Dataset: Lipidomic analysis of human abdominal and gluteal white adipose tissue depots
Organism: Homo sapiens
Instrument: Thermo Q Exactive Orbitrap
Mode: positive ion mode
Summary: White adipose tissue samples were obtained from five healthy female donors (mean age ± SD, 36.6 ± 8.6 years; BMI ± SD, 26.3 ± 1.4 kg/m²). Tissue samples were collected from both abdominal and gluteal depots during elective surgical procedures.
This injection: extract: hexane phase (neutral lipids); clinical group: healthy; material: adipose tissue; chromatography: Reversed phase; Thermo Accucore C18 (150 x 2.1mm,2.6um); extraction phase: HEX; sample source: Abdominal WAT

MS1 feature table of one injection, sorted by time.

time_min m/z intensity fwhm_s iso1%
22.21 817.7640 3.1e5 21 -
22.26 846.7556 1.5e6 45 -
22.26 813.7332 1.4e6 18 -
22.26 933.7883 1.1e6 26 -
22.26 872.8093 9.2e5 24 -
22.26 791.7524 8.2e5 16 -
22.26 794.7623 6.6e5 10 -
22.26 327.0785 4.7e5 31 -
22.26 327.0090 3.9e5 21 -
22.26 570.4583 3.4e5 39 -
22.26 293.2116 3.2e5 42 -
22.26 369.1259 3.1e5 16 -
22.30 537.5246 1.2e6 21 37
22.30 563.5041 8.2e5 18 39
22.30 794.7245 6.8e5 52 59
22.30 938.7462 6.2e5 16 -
22.30 281.2482 3.4e5 29 -
22.34 885.7290 1.3e6 16 69
22.34 913.8245 9.1e5 13 -
22.39 820.7767 1.4e6 18 62
22.39 970.8827 1.2e6 16 76
22.39 822.7920 9.5e5 16 60
22.39 392.2884 7.3e5 31 -
22.39 267.1959 4.4e5 34 -
22.39 526.4326 4.3e5 26 -
22.43 509.4939 8.0e5 11 -
22.43 613.5599 4.4e5 26 -
22.43 327.3819 3.6e5 24 -
22.43 540.4488 3.0e5 16 -
22.43 423.2003 2.7e5 24 -
22.48 848.8071 1.6e6 13 45
22.48 474.3071 3.7e5 29 -
22.52 396.3678 4.1e5 26 -
22.61 905.0339 1.5e6 13 -
22.61 903.9546 1.4e6 18 -
22.61 905.6642 1.1e6 13 -
22.61 976.8865 7.9e5 18 -
22.74 822.7931 7.6e5 16 -
22.74 605.4698 6.0e5 21 -
22.78 938.8533 1.8e6 24 75
